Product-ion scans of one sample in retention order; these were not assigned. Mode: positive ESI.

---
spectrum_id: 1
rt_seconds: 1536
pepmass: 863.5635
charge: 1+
mz: [83.084, 86.078, 95.050, 97.067, 184.037, 200.067, 252.095, 265.231, 282.258, 479.387, 503.406, 521.493, 603.559, 612.840]
h: [8, 6, 13, 6, 21, 7, 6, 14, 5, 5, 7, 8, 100, 5]

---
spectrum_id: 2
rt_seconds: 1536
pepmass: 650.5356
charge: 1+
mz: [95.087, 109.105, 121.098, 161.034, 163.143, 184.119, 217.207, 265.284, 339.328, 339.931, 551.004, 594.401, 615.542, 633.595]
h: [4, 4, 5, 4, 3, 36, 3, 3, 100, 4, 3, 4, 7, 3]

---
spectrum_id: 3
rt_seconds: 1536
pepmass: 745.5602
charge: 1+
mz: [86.051, 184.119, 185.065, 186.121, 604.499, 621.501]
h: [3, 100, 19, 5, 4, 5]

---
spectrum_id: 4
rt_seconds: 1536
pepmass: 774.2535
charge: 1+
mz: [81.063, 86.116, 91.034, 146.998, 184.050, 185.068, 186.076, 355.100, 385.329, 390.322, 569.600, 591.538, 650.621, 715.529]
h: [4, 7, 3, 10, 100, 26, 9, 6, 47, 14, 4, 10, 6, 6]

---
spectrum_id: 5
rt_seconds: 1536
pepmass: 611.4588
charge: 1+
mz: [69.053, 71.047, 80.890, 83.031, 95.021, 97.055, 355.090, 356.110, 443.302, 499.303, 555.451, 556.080]
h: [5, 4, 2, 8, 3, 8, 5, 6, 5, 34, 100, 3]

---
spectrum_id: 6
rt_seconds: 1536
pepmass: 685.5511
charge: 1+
mz: [123.089, 184.123, 185.049, 225.156, 264.321, 354.914, 356.106, 358.802, 359.285, 359.862, 430.131, 555.392, 570.558, 571.147]
h: [3, 67, 3, 6, 4, 4, 3, 3, 6, 10, 4, 5, 100, 4]

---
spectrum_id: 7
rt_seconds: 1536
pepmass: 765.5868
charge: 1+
mz: [86.044, 95.077, 146.936, 164.014, 184.036, 184.945, 287.304, 288.207, 560.508, 582.549, 583.239, 624.508, 706.538, 748.324]
h: [12, 6, 12, 9, 65, 8, 7, 6, 6, 100, 6, 73, 63, 5]

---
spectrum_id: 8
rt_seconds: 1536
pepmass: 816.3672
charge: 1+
mz: [71.031, 83.105, 86.081, 97.073, 111.072, 146.937, 184.125, 611.638, 633.624, 757.554, 758.248]
h: [3, 7, 16, 6, 4, 19, 30, 20, 68, 100, 4]

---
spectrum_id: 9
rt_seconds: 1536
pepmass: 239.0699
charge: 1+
mz: [57.042, 68.950, 72.997, 81.088, 88.959, 91.045, 95.088, 105.010, 123.028, 149.008, 155.005, 163.041, 164.997, 221.109]
h: [44, 21, 45, 29, 48, 95, 32, 48, 41, 19, 21, 23, 18, 100]

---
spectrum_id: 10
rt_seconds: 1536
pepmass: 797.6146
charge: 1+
mz: [184.126, 185.023, 186.026]
h: [100, 28, 14]

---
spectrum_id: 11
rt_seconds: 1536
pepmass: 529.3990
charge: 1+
mz: [86.108, 102.141, 104.129, 184.107, 258.069, 417.361, 473.346, 511.435]
h: [6, 3, 56, 100, 2, 7, 38, 16]

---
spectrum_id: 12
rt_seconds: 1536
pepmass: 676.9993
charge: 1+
mz: [314.220, 356.661, 383.891, 384.891, 399.730, 426.856, 442.760, 468.821, 483.914, 510.990, 525.892, 553.051, 585.023, 660.400]
h: [16, 6, 3, 15, 10, 26, 4, 24, 13, 20, 16, 30, 6, 100]

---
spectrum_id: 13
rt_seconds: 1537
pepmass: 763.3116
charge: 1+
mz: [82.992, 120.923, 146.938, 164.079, 184.041, 194.974, 286.305, 287.322, 601.655, 623.577, 624.134, 705.625, 721.481, 747.282]
h: [8, 8, 6, 9, 70, 10, 54, 59, 13, 100, 11, 10, 7, 32]

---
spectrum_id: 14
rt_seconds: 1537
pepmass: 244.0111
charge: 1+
mz: [55.033, 57.048, 72.958, 83.058, 111.850, 131.979, 142.042, 157.979, 159.914, 170.010, 173.143, 188.052, 213.858, 215.987]
h: [80, 2, 20, 100, 3, 4, 3, 4, 14, 4, 3, 5, 3, 7]

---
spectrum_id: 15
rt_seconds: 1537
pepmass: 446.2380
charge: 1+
mz: [71.032, 72.955, 91.007, 99.002, 149.048, 150.036, 166.972, 185.137, 203.182, 204.175, 204.998, 342.152, 358.984, 359.953]
h: [13, 26, 28, 99, 22, 11, 16, 11, 28, 28, 11, 11, 30, 100]

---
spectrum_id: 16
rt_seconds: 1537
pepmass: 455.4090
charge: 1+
mz: [56.960, 70.964, 82.951, 101.058, 111.094, 129.057, 146.946, 148.991, 167.183, 213.146, 231.177, 343.169, 399.146, 437.399]
h: [8, 10, 12, 67, 100, 58, 15, 4, 5, 4, 19, 4, 7, 6]

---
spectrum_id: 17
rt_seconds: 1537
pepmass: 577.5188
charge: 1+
mz: [67.039, 71.045, 81.061, 83.099, 85.039, 95.002, 97.114, 109.063, 111.100, 121.136, 123.147, 135.083, 239.208, 265.193]
h: [26, 35, 75, 73, 43, 100, 42, 71, 27, 25, 36, 23, 49, 42]

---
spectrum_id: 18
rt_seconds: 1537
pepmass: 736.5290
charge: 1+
mz: [79.070, 81.096, 93.031, 105.094, 119.034, 121.111, 133.069, 145.022, 184.104, 185.091, 280.237, 298.368, 359.281, 378.262]
h: [18, 16, 19, 25, 15, 14, 12, 13, 95, 12, 30, 13, 100, 78]

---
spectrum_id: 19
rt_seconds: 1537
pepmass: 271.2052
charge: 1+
mz: [54.891, 56.987, 69.030, 70.978, 81.078, 87.997, 95.072, 109.130, 142.006, 147.114, 196.950, 211.220, 229.080, 253.178]
h: [39, 100, 39, 44, 46, 46, 60, 60, 88, 39, 60, 35, 82, 41]

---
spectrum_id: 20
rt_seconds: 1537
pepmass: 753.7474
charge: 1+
mz: [104.941, 183.134, 183.922, 464.369, 482.389, 511.427, 570.607]
h: [4, 5, 100, 3, 9, 4, 4]

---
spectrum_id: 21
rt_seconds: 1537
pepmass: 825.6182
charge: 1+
mz: [86.005, 125.027, 184.049, 184.984, 186.058, 198.247, 326.802, 367.293, 401.322, 627.532, 642.522]
h: [5, 3, 100, 22, 11, 4, 2, 3, 2, 3, 5]

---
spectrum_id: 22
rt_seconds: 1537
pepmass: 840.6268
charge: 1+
mz: [95.093, 104.121, 146.938, 183.995, 185.006, 185.954, 478.317, 502.416, 556.481, 635.603, 657.598, 781.613, 822.584, 840.624]
h: [4, 6, 18, 100, 11, 11, 10, 5, 4, 8, 34, 38, 6, 16]

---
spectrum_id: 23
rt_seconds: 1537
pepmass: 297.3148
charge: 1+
mz: [56.981, 68.987, 70.999, 73.071, 81.072, 84.989, 91.037, 132.994, 225.021, 226.085, 227.085, 229.048, 281.009, 282.831]
h: [57, 31, 20, 31, 27, 17, 17, 21, 40, 23, 100, 19, 18, 20]

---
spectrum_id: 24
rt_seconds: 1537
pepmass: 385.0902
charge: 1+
mz: [72.965, 91.120, 99.083, 102.085, 148.956, 166.988, 221.088, 225.017, 227.006, 239.083, 281.086, 295.179, 299.051, 356.760]
h: [17, 12, 22, 11, 18, 14, 41, 100, 15, 49, 7, 14, 20, 55]

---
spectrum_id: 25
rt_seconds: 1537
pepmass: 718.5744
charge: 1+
mz: [184.062, 185.011, 185.987]
h: [100, 25, 11]

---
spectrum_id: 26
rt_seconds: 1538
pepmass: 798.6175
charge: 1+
mz: [86.100, 125.019, 184.051, 185.055, 186.063]
h: [5, 2, 100, 15, 12]

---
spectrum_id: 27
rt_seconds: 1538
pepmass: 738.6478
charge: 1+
mz: [71.005, 85.097, 86.020, 125.039, 147.014, 184.063, 185.057, 186.069, 313.283, 535.540, 557.444, 599.589, 681.528]
h: [3, 3, 8, 2, 6, 100, 22, 12, 12, 11, 8, 24, 27]

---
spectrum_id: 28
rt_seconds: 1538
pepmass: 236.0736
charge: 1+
mz: [44.903, 56.962, 57.983, 58.997, 76.992, 95.076, 102.079, 105.032, 133.061, 141.021, 179.065, 180.083, 218.193, 218.999]
h: [4, 38, 12, 5, 14, 44, 7, 8, 6, 66, 16, 38, 8, 100]

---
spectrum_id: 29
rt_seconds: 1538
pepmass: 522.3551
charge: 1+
mz: [86.090, 104.054, 184.018, 185.104, 504.287, 522.362]
h: [5, 70, 100, 3, 16, 51]

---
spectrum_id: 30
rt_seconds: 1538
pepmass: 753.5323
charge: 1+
mz: [125.980, 183.904, 185.941, 482.416, 483.423, 571.628]
h: [6, 100, 2, 2, 3, 3]

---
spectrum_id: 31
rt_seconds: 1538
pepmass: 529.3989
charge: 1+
mz: [102.058, 104.106, 105.098, 184.004, 185.091, 369.258, 418.300, 473.352, 474.341, 474.839, 512.413, 513.393]
h: [4, 47, 15, 100, 25, 9, 8, 3, 40, 3, 17, 2]

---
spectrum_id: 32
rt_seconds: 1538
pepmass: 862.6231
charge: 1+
mz: [86.009, 125.009, 184.025, 185.135, 264.307, 282.154, 288.020, 464.295, 478.285, 490.450, 502.322, 503.306, 520.548, 803.094]
h: [14, 6, 100, 12, 59, 9, 8, 9, 12, 7, 17, 7, 24, 7]

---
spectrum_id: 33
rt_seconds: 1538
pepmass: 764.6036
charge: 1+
mz: [81.020, 86.045, 120.996, 147.036, 164.016, 184.049, 195.092, 286.279, 287.217, 601.661, 623.538, 705.537, 721.670, 747.285]
h: [9, 8, 10, 8, 16, 96, 6, 19, 25, 7, 100, 18, 6, 12]

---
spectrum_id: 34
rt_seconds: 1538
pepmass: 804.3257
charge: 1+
mz: [86.097, 146.978, 184.137, 313.238, 314.215, 599.547, 621.555, 745.554]
h: [13, 18, 53, 6, 2, 8, 100, 29]

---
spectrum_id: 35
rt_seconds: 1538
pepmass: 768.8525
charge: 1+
mz: [104.902, 126.903, 127.882, 183.816, 482.417, 585.570]
h: [5, 4, 5, 100, 14, 3]

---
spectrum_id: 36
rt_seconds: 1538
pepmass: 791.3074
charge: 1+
mz: [71.060, 85.066, 86.110, 87.116, 147.046, 184.115, 585.567, 586.594, 607.536, 608.601, 731.564, 732.558]
h: [7, 5, 17, 2, 18, 8, 2, 16, 6, 55, 9, 100]

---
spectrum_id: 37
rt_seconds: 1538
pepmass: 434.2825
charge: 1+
mz: [56.920, 70.954, 81.034, 109.141, 119.054, 122.989, 149.027, 164.985, 199.063, 202.147, 265.046, 284.850, 317.873, 334.744]
h: [31, 67, 46, 30, 35, 64, 39, 52, 100, 66, 29, 29, 37, 41]

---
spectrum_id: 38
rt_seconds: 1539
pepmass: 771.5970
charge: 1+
mz: [125.126, 184.217, 185.056, 186.013, 187.052]
h: [2, 100, 41, 30, 4]

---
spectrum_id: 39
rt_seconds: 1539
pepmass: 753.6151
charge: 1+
mz: [71.027, 85.101, 86.106, 184.040, 355.229, 609.597, 610.572, 751.635]
h: [18, 17, 5, 100, 3, 4, 67, 6]

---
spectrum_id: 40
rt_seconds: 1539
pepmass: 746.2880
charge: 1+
mz: [86.074, 146.934, 184.017, 185.060, 286.235, 287.255, 623.574]
h: [3, 3, 100, 16, 15, 28, 7]

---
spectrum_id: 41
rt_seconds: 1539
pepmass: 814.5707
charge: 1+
mz: [86.055, 87.106, 124.965, 146.980, 183.781, 184.140, 185.053, 186.077, 187.001, 188.073, 609.599, 631.513, 755.528]
h: [15, 2, 2, 17, 3, 100, 46, 39, 11, 3, 3, 35, 41]

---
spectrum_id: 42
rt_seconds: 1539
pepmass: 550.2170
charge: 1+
mz: [221.058, 222.053, 223.206, 224.052, 239.112, 239.945, 240.289, 241.029, 242.064, 356.711, 384.426, 384.962, 426.828, 468.877]
h: [36, 43, 34, 28, 56, 42, 28, 44, 31, 63, 65, 100, 85, 57]

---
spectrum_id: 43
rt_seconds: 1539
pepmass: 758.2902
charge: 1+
mz: [183.922, 496.422]
h: [100, 4]

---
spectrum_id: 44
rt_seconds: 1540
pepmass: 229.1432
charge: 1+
mz: [54.974, 57.037, 68.982, 73.084, 83.036, 88.077, 95.112, 97.019, 100.046, 108.127, 114.061, 115.075, 123.062, 150.996]
h: [12, 3, 18, 4, 7, 9, 6, 3, 100, 9, 14, 10, 4, 7]

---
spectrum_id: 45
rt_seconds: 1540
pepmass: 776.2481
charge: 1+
mz: [68.934, 86.054, 97.038, 146.964, 184.067, 185.089, 386.233, 570.564, 571.657, 592.541, 593.606, 635.571, 716.608, 717.618]
h: [6, 25, 8, 66, 35, 7, 7, 7, 39, 17, 100, 23, 6, 54]

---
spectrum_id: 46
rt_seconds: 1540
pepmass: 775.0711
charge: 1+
mz: [86.056, 146.952, 184.064, 185.231, 355.072, 385.181, 386.164, 491.999, 509.824, 541.785, 570.599, 577.915, 592.583, 716.508]
h: [20, 59, 64, 14, 14, 15, 19, 16, 27, 20, 54, 14, 100, 63]

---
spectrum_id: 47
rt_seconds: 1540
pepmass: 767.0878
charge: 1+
mz: [124.993, 184.076, 185.025, 341.306, 342.327, 626.565]
h: [3, 100, 16, 4, 4, 14]

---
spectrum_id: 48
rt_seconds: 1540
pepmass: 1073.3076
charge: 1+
mz: [166.993, 223.142, 268.969, 285.037, 285.907, 299.164, 300.301, 355.144, 356.036, 359.072, 360.051, 371.232, 429.054, 430.076]
h: [13, 7, 11, 39, 13, 52, 8, 100, 39, 78, 41, 8, 21, 8]

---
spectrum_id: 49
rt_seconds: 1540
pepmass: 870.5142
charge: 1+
mz: [86.088, 104.058, 125.085, 184.025, 185.030, 242.112, 243.007, 285.981, 287.002, 287.348, 464.284, 465.354, 539.210]
h: [10, 2, 3, 100, 8, 3, 5, 4, 7, 3, 23, 10, 6]

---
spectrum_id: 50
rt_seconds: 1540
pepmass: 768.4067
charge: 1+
mz: [91.041, 95.865, 97.010, 105.898, 114.155, 118.893, 119.923, 185.893, 464.418, 482.378, 526.357, 585.597, 627.579]
h: [3, 17, 13, 15, 3, 4, 3, 10, 9, 100, 10, 20, 3]

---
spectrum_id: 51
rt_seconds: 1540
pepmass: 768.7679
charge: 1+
mz: [86.962, 98.994, 104.857, 128.105, 182.967, 183.798, 482.404, 585.563]
h: [21, 4, 5, 2, 8, 100, 13, 3]

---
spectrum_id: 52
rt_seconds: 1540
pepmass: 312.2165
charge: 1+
mz: [56.964, 73.090, 91.076, 121.030, 147.164, 151.003, 221.070, 222.059, 225.073, 225.894, 226.230, 239.055, 240.132, 249.027]
h: [51, 24, 16, 12, 11, 17, 35, 73, 35, 25, 11, 51, 100, 19]

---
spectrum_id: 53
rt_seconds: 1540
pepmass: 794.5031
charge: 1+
mz: [86.866, 88.122, 184.033, 185.970, 508.432, 509.395, 612.595]
h: [38, 34, 100, 3, 5, 6, 3]

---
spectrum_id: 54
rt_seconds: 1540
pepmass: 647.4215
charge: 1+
mz: [184.109, 189.170, 349.322, 423.215, 479.212, 535.348, 591.402]
h: [4, 2, 3, 7, 39, 100, 91]

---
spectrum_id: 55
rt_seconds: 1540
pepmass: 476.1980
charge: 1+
mz: [72.967, 142.023, 166.970, 221.088, 222.953, 225.993, 227.087, 241.011, 242.077, 298.203, 300.992, 367.035, 372.083, 423.171]
h: [16, 37, 23, 15, 17, 16, 22, 19, 15, 27, 21, 63, 46, 100]

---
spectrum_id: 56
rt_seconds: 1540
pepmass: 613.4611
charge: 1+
mz: [70.959, 85.115, 89.055, 133.042, 296.891, 300.967, 310.336, 327.245, 328.346, 357.066, 446.203, 501.585, 502.317, 558.541]
h: [21, 22, 12, 32, 12, 10, 37, 29, 25, 14, 9, 11, 100, 56]

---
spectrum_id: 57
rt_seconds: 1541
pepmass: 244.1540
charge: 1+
mz: [54.934, 72.930, 83.094, 84.966, 97.073, 111.934, 157.890, 159.944, 163.011, 169.970, 180.072, 188.124, 216.107, 226.035]
h: [88, 32, 100, 5, 4, 9, 4, 22, 5, 4, 4, 5, 5, 3]

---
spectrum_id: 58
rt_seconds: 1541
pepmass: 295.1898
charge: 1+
mz: [57.079, 72.996, 91.047, 221.150, 222.113, 225.086, 227.051, 277.087]
h: [8, 22, 24, 3, 2, 100, 17, 3]

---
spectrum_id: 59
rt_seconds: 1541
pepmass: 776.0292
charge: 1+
mz: [86.046, 91.022, 146.927, 184.080, 185.028, 386.369, 429.944, 500.018, 513.029, 515.827, 545.970, 572.600, 707.522, 766.545]
h: [34, 14, 16, 100, 21, 16, 20, 12, 14, 12, 18, 13, 20, 13]

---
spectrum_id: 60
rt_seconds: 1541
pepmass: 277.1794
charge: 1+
mz: [57.027, 95.122, 100.898, 108.039, 131.906, 159.937, 160.975, 174.991, 176.070, 179.132, 222.154, 235.129, 236.102, 260.090]
h: [58, 31, 30, 25, 22, 33, 24, 19, 19, 21, 42, 25, 100, 20]

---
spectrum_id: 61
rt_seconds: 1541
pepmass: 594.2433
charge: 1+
mz: [73.033, 104.103, 184.003, 221.098, 223.018, 225.106, 239.135, 295.205, 298.888, 340.909, 355.051, 359.066, 371.054, 429.193]
h: [21, 15, 16, 29, 74, 58, 39, 93, 32, 10, 100, 11, 30, 12]

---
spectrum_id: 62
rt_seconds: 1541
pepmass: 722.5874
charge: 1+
mz: [81.070, 89.017, 132.990, 146.912, 147.917, 184.052, 184.942, 186.036, 327.237, 359.356, 576.455, 581.435, 598.524, 663.043]
h: [6, 13, 12, 33, 5, 100, 42, 15, 5, 8, 17, 5, 75, 5]

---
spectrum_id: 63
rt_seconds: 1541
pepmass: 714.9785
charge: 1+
mz: [183.957, 356.874, 384.705, 399.674, 426.742, 442.058, 468.915, 483.929, 510.991, 542.951, 564.787, 575.533, 578.940, 605.932]
h: [37, 20, 63, 27, 100, 20, 80, 39, 93, 31, 18, 28, 46, 55]

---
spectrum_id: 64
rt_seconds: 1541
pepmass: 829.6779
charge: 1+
mz: [70.961, 125.035, 146.867, 184.027, 185.075, 186.167, 315.376, 511.260, 625.808, 626.633, 647.530, 648.555, 649.223, 772.525]
h: [3, 3, 12, 100, 12, 5, 3, 2, 2, 7, 19, 98, 4, 24]

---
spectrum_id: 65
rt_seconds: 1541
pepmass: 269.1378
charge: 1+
mz: [54.971, 56.957, 68.978, 71.012, 81.022, 82.983, 85.053, 88.057, 93.049, 95.030, 99.036, 100.006, 158.116, 227.852]
h: [52, 55, 11, 20, 11, 14, 17, 15, 5, 10, 100, 50, 28, 7]

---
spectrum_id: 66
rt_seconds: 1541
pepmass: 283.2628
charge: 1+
mz: [54.935, 55.964, 56.918, 88.125, 89.076, 142.150, 143.104]
h: [15, 6, 3, 44, 18, 100, 95]

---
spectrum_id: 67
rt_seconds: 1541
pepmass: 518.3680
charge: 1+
mz: [86.067, 102.063, 104.126, 159.035, 184.050, 264.190, 299.066, 383.311, 502.331]
h: [5, 5, 49, 4, 100, 12, 3, 3, 17]

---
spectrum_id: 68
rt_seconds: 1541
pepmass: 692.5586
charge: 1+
mz: [86.069, 184.055, 185.024, 413.407, 423.020, 468.437, 483.446, 525.432, 535.528, 551.902, 569.359, 581.442, 633.085, 637.516]
h: [6, 100, 22, 2, 2, 2, 3, 7, 2, 4, 3, 3, 2, 4]

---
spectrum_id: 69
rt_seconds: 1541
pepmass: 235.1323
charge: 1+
mz: [56.996, 81.042, 95.134, 101.080, 109.072, 121.083, 122.994, 135.089, 160.979, 163.031, 177.031, 179.108, 193.123, 217.096]
h: [100, 3, 3, 4, 3, 4, 10, 3, 3, 3, 3, 99, 4, 6]

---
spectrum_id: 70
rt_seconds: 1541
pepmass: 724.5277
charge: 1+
mz: [79.066, 81.039, 91.081, 93.093, 109.137, 119.099, 147.130, 184.131, 203.103, 266.242, 335.249, 337.292, 361.260, 364.223]
h: [9, 11, 8, 8, 7, 13, 7, 8, 13, 12, 8, 12, 100, 32]

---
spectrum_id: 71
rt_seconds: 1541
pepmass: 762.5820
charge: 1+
mz: [86.035, 87.040, 184.032, 184.785, 185.115, 186.023, 187.078, 582.536]
h: [6, 2, 100, 5, 30, 35, 8, 4]

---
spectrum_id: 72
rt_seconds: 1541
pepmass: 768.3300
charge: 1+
mz: [99.100, 99.930, 183.176, 183.855, 482.408]
h: [2, 2, 13, 100, 10]

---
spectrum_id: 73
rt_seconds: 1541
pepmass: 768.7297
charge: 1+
mz: [85.872, 87.087, 95.913, 98.122, 99.034, 105.913, 126.128, 127.838, 182.988, 185.952, 464.448, 482.444, 526.357, 585.643]
h: [11, 100, 11, 15, 7, 11, 14, 17, 38, 6, 5, 50, 6, 10]

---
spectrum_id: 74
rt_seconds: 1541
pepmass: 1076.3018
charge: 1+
mz: [148.960, 285.075, 285.939, 286.833, 299.089, 300.060, 301.030, 355.051, 355.991, 356.987, 358.064, 358.938, 360.153, 361.116]
h: [29, 64, 62, 36, 48, 59, 44, 70, 100, 97, 27, 94, 68, 38]

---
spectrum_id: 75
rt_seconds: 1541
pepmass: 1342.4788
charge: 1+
mz: [461.725, 462.485, 462.926, 532.815, 546.818, 547.174, 574.622, 588.621, 588.963, 589.801, 616.955, 647.932, 676.001, 1173.613]
h: [42, 82, 100, 48, 70, 62, 54, 42, 98, 44, 39, 55, 64, 42]

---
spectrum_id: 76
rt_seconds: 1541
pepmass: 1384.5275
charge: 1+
mz: [462.719, 522.383, 530.862, 532.803, 546.822, 574.748, 587.605, 588.900, 616.889, 620.830, 631.034, 648.067, 648.972, 676.029]
h: [26, 13, 13, 17, 12, 12, 13, 31, 85, 19, 12, 14, 71, 100]

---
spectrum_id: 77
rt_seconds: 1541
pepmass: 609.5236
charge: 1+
mz: [69.075, 71.041, 78.994, 80.983, 85.057, 93.049, 95.019, 105.084, 107.122, 109.129, 119.031, 131.024, 133.070, 609.522]
h: [4, 100, 4, 5, 76, 4, 6, 3, 3, 4, 4, 3, 3, 48]

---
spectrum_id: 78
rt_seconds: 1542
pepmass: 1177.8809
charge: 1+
mz: [162.841, 184.012, 187.147, 197.885, 324.094, 347.004, 501.987, 517.944, 582.728, 649.616, 656.489, 770.222, 825.984, 1031.632]
h: [19, 100, 18, 33, 19, 34, 25, 31, 27, 24, 18, 18, 21, 23]

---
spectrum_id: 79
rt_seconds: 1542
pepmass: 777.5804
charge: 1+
mz: [69.091, 83.083, 86.082, 95.125, 97.099, 111.151, 146.865, 184.111, 185.080, 572.592, 593.552, 594.560, 636.614, 718.557]
h: [16, 25, 22, 14, 33, 18, 40, 50, 12, 31, 18, 59, 100, 28]

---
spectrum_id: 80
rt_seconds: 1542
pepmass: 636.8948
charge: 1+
mz: [69.051, 83.079, 97.083, 384.755, 401.041, 428.650, 442.809, 454.772, 470.685, 471.073, 498.845, 525.216, 538.887, 581.142]
h: [89, 100, 72, 51, 44, 86, 56, 55, 73, 49, 50, 56, 46, 83]

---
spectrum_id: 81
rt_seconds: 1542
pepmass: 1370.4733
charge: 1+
mz: [184.072, 462.745, 464.693, 521.751, 534.923, 574.801, 577.011, 589.927, 590.857, 616.823, 617.801, 648.841, 676.150, 677.049]
h: [47, 51, 48, 48, 75, 88, 56, 73, 100, 53, 52, 62, 58, 97]

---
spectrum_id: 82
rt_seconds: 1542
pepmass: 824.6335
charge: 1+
mz: [86.112, 124.949, 184.058, 185.134, 186.018, 187.121]
h: [10, 3, 100, 32, 20, 3]

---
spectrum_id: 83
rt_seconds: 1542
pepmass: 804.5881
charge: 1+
mz: [82.943, 103.967, 159.997, 184.012, 185.038, 186.107, 326.205, 365.776, 387.226, 491.346, 580.278, 597.554, 620.478, 744.450]
h: [4, 3, 3, 100, 26, 4, 4, 3, 2, 3, 2, 2, 12, 7]

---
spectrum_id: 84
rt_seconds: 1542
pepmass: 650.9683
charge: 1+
mz: [85.923, 353.789, 423.695, 452.524, 464.785, 483.881, 508.149, 522.752, 523.085, 549.978, 589.592, 590.130, 632.477, 634.279]
h: [40, 32, 25, 23, 21, 23, 53, 55, 53, 100, 25, 21, 20, 58]

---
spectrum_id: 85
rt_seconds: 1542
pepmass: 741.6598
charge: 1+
mz: [86.096, 124.952, 133.078, 147.021, 184.022, 185.083, 186.996, 313.349, 314.272, 536.737, 558.594, 599.420, 600.533, 682.487]
h: [9, 3, 4, 3, 100, 35, 4, 17, 14, 6, 8, 3, 58, 13]

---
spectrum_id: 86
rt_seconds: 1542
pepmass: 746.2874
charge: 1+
mz: [86.047, 91.070, 121.072, 146.954, 184.083, 185.032, 186.100, 266.217, 286.252, 287.238, 288.339, 364.213, 385.358, 624.579]
h: [4, 3, 3, 6, 100, 25, 7, 3, 3, 15, 15, 12, 48, 10]

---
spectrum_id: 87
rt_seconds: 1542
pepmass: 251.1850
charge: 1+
mz: [57.015, 58.961, 59.990, 86.937, 95.090, 99.056, 101.017, 121.072, 148.904, 150.064, 196.070, 224.044, 233.960, 235.197]
h: [50, 100, 36, 15, 21, 26, 30, 27, 25, 19, 58, 29, 18, 98]

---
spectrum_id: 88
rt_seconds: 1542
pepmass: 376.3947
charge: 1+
mz: [56.919, 71.003, 81.019, 85.034, 88.995, 95.109, 97.122, 109.040, 121.119, 133.117, 149.010, 161.029, 258.099, 335.077]
h: [67, 93, 36, 37, 57, 46, 31, 43, 30, 29, 53, 43, 32, 100]

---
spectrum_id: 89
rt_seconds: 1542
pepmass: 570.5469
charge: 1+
mz: [66.964, 70.956, 81.066, 83.053, 84.977, 95.114, 96.066, 97.083, 98.128, 109.116, 110.144, 121.157, 183.988, 516.321]
h: [32, 41, 33, 42, 48, 77, 32, 35, 37, 73, 33, 54, 100, 29]

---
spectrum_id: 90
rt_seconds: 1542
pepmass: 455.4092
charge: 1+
mz: [73.902, 81.060, 95.054, 100.951, 102.075, 111.045, 127.092, 129.100, 141.050, 159.055, 231.994, 306.156, 324.374, 403.293]
h: [16, 16, 100, 28, 59, 16, 20, 18, 54, 24, 35, 32, 15, 15]

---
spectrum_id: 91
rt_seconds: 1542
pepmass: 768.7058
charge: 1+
mz: [125.845, 183.936, 482.388, 585.566]
h: [14, 100, 13, 3]

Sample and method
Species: Homo sapiens
MS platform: Orbitrap Eclipse
Preparation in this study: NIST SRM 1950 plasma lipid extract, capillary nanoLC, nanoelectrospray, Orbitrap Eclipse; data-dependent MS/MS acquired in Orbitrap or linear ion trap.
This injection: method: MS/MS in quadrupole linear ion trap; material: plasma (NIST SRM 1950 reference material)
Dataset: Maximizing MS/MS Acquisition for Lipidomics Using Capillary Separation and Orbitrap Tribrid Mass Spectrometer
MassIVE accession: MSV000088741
